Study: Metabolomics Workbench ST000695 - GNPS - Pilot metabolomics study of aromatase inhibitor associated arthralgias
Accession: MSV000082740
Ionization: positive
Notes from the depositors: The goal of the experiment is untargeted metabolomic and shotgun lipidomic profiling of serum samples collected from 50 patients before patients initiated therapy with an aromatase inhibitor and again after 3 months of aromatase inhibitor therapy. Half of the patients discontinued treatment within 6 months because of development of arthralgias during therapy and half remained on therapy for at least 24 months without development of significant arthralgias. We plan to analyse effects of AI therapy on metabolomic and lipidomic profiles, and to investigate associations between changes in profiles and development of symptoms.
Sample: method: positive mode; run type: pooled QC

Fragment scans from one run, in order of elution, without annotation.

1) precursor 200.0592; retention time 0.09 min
54.9854	6
56.9636	2
71.9481	4
98.9698	100
116.9788	4
139.9939	15
157.9650	2
158.9675	2
158.9863	11
159.0242	5

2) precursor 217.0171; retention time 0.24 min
83.0448	27
98.9699	74
111.0370	36
115.9572	23
133.9673	19
155.0606	100
157.9642	18
158.0023	22
173.0706	100
175.9744	54

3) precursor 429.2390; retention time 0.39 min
114.8923	26
166.9535	55
195.1595	28
207.0887	100
330.9544	40
331.0585	24
346.9745	25
346.9988	31
347.0797	25
354.9669	22

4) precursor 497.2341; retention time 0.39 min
136.9403	83
218.9432	56
234.9178	38
300.9459	24
316.9196	77
332.8871	12
332.8996	5
398.9252	27
414.8987	6
497.2357	100

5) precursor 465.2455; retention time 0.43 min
120.9637	2
136.9399	32
202.9689	7
218.9418	18
284.9736	11
300.9457	41
367.0370	2
367.1696	1
382.9471	5
465.2424	100

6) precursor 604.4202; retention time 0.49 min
89.0625	4
145.1255	3
147.1023	6
410.1447	4
410.1713	10
425.1326	7
426.1384	7
442.2743	3
587.4032	26
604.4245	100

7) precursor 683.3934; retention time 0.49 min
388.1873	1
425.1360	15
426.1340	2
427.1127	3
427.1418	17
623.0734	2
623.2090	1
641.2053	2
681.2094	2
683.3976	100

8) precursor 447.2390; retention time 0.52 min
59.0630	24
60.0602	2
60.0660	2
133.0636	2
195.0331	3
195.1187	1
253.0951	2
283.0445	2
430.1888	5
447.2386	100

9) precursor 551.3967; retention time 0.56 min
59.0512	7
145.1197	5
189.1499	4
322.7405	4
425.1412	3
447.1082	7
453.1662	100
492.2353	4
542.8793	17
551.3928	60

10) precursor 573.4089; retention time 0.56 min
115.1141	4
129.1030	6
133.0846	4
293.1952	6
425.1412	4
453.1622	5
513.1835	30
513.2526	4
564.9031	14
573.4096	100

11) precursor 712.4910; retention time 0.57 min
247.1864	10
252.1754	15
326.2121	25
415.2124	58
432.2356	45
453.1556	10
453.1703	25
454.1498	10
454.1782	13
712.4930	100

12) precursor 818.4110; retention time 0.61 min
119.0857	10
135.0805	3
267.1226	2
281.1391	5
295.1170	1
387.1810	19
404.2073	10
415.2121	100
432.2386	44
818.4105	15
